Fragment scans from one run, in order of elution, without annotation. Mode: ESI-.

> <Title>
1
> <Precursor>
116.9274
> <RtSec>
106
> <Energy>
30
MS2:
• 73.028[24]
• 99.925[177]
• 116.927[1000]

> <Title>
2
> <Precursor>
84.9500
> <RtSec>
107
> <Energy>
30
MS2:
• 68.955[68]
• 84.950[1000]

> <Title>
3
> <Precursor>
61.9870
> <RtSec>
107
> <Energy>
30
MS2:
• 61.987[1000]

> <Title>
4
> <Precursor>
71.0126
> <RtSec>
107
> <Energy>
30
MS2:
• 51.226[16]
• 53.002[23]
• 61.885[18]
• 63.061[16]
• 71.013[1000]

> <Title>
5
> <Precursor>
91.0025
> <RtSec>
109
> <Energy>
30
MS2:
• 59.704[1000]

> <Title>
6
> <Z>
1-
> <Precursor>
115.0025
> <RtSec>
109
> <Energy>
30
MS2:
• 71.013[1000]
• 115.003[212]

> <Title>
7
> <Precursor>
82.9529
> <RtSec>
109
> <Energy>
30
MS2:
• 66.958[75]
• 82.953[1000]

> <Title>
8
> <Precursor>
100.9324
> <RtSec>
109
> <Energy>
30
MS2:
• 59.013[20]
• 63.907[15]
• 73.028[27]
• 100.932[1000]

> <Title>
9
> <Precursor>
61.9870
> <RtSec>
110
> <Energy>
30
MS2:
• 61.987[1000]

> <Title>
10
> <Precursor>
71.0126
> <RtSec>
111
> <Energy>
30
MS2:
• 58.179[27]
• 71.013[1000]

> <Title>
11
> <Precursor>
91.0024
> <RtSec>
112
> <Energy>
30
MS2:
• 58.642[921]
• 85.006[1000]

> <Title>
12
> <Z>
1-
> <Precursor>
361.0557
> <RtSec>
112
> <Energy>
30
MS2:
• 60.070[75]
• 74.990[249]
• 89.877[74]
• 163.025[1000]
• 219.804[112]

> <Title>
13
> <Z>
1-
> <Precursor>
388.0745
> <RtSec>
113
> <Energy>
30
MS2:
• 61.987[1000]

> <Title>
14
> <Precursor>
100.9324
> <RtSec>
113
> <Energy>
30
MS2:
• 59.013[28]
• 73.028[39]
• 84.912[15]
• 100.932[1000]

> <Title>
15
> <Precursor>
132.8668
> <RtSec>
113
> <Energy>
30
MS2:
• 53.938[5]
• 71.012[22]
• 105.112[6]
• 115.003[10]
• 132.867[1000]

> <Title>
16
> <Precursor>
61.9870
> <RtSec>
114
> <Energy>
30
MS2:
• 61.987[1000]

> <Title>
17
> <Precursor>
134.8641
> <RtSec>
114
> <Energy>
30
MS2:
• 134.864[1000]
• 134.894[190]

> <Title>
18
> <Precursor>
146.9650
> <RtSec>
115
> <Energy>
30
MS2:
• 61.987[1000]

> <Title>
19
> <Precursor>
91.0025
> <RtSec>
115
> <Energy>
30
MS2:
• 50.779[857]
• 74.773[1000]

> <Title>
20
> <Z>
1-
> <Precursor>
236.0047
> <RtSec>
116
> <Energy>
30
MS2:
• 61.987[1000]

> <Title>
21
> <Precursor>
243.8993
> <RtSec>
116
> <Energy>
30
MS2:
• 61.987[1000]
• 197.906[422]
• 243.899[412]

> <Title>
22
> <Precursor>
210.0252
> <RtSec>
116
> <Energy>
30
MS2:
• 61.987[1000]

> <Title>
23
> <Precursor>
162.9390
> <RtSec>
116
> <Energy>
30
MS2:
• 61.987[1000]
• 91.054[53]
• 116.920[59]

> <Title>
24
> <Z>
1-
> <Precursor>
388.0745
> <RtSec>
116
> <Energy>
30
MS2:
• 61.987[1000]

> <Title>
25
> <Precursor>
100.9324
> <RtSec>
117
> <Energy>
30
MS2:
• 71.012[19]
• 73.028[42]
• 81.054[21]
• 100.932[1000]

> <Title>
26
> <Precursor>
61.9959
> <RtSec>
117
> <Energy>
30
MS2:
• 61.987[1000]

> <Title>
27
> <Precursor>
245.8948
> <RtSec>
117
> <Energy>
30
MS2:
• 61.987[1000]
• 199.901[398]
• 245.895[393]

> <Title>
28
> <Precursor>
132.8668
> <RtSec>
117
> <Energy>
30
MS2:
• 71.013[10]
• 74.097[5]
• 115.003[14]
• 132.867[1000]

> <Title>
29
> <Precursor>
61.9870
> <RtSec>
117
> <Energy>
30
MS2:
• 61.987[1000]

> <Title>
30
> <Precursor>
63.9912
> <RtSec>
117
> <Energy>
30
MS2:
• 63.991[1000]

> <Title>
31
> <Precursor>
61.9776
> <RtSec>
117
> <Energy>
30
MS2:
• 61.987[1000]

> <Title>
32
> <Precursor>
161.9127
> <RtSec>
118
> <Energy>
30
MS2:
• 61.987[394]
• 115.920[1000]
• 161.913[275]

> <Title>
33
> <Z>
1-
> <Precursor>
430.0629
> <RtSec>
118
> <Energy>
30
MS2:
• 61.987[1000]
• 207.029[41]
• 213.155[42]
• 307.046[52]

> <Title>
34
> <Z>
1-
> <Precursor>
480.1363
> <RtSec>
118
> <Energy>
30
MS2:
• 61.987[1000]

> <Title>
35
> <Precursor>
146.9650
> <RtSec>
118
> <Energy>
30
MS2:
• 61.987[1000]

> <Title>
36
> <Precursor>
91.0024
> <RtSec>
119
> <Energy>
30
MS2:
• 56.190[1000]

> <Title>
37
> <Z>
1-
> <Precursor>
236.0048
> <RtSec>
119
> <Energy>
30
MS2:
• 61.987[1000]

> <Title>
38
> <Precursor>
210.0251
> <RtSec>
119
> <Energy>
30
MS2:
• 61.987[1000]

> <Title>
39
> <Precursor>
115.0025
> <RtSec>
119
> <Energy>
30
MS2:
• 64.968[83]
• 66.888[79]
• 71.013[1000]
• 91.015[86]
• 115.003[353]

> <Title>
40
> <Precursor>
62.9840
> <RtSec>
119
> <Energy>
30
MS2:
• 62.984[1000]
• 62.991[317]

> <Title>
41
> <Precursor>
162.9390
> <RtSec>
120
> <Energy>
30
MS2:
• 61.987[1000]
• 116.920[144]

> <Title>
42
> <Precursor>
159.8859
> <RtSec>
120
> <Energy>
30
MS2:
• 61.987[1000]
• 113.925[108]
• 159.886[557]

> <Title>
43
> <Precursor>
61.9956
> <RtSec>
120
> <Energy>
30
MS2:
• 61.987[1000]

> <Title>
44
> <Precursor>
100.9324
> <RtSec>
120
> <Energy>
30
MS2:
• 55.018[99]
• 73.028[38]
• 100.932[1000]

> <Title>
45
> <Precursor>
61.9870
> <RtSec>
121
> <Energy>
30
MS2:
• 61.987[1000]

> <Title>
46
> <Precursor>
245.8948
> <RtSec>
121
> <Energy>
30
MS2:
• 61.987[1000]
• 199.901[410]
• 245.895[407]

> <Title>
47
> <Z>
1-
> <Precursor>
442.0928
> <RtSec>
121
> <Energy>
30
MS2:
• 61.987[1000]

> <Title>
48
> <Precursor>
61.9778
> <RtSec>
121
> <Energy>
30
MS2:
• 61.987[1000]

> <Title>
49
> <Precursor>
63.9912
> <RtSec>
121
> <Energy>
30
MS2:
• 63.991[1000]

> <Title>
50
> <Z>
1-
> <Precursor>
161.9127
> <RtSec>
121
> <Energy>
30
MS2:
• 61.987[334]
• 115.920[1000]
• 161.913[311]

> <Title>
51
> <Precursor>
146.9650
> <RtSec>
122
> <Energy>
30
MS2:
• 61.987[1000]

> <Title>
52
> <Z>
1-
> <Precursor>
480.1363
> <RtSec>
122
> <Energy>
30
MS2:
• 61.987[1000]

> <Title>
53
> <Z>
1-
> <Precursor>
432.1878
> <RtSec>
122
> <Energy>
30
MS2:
• 61.987[1000]

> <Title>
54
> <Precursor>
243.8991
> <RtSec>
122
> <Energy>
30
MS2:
• 61.987[1000]
• 197.906[458]
• 243.899[460]

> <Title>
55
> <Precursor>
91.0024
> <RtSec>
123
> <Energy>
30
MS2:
• 58.290[878]
• 75.866[1000]
• 89.467[970]

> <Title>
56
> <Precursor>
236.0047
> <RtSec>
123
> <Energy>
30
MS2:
• 61.987[1000]

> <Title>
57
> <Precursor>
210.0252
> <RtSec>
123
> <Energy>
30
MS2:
• 61.987[1000]

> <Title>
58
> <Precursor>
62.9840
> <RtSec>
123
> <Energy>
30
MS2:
• 62.984[1000]
• 62.991[317]

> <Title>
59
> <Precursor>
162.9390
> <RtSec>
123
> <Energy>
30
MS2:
• 61.987[1000]
• 116.920[166]

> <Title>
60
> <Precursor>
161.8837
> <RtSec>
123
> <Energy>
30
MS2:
• 61.987[380]
• 115.920[1000]
• 161.884[178]

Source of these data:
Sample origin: Arabidopsis thaliana
Acquired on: Thermo Q Exactive HF hybrid Orbitrap
Run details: material: plant tissue; method: HILIC amide, negative mode
Title: Arabidopsis Nit1 knockout metabolomics
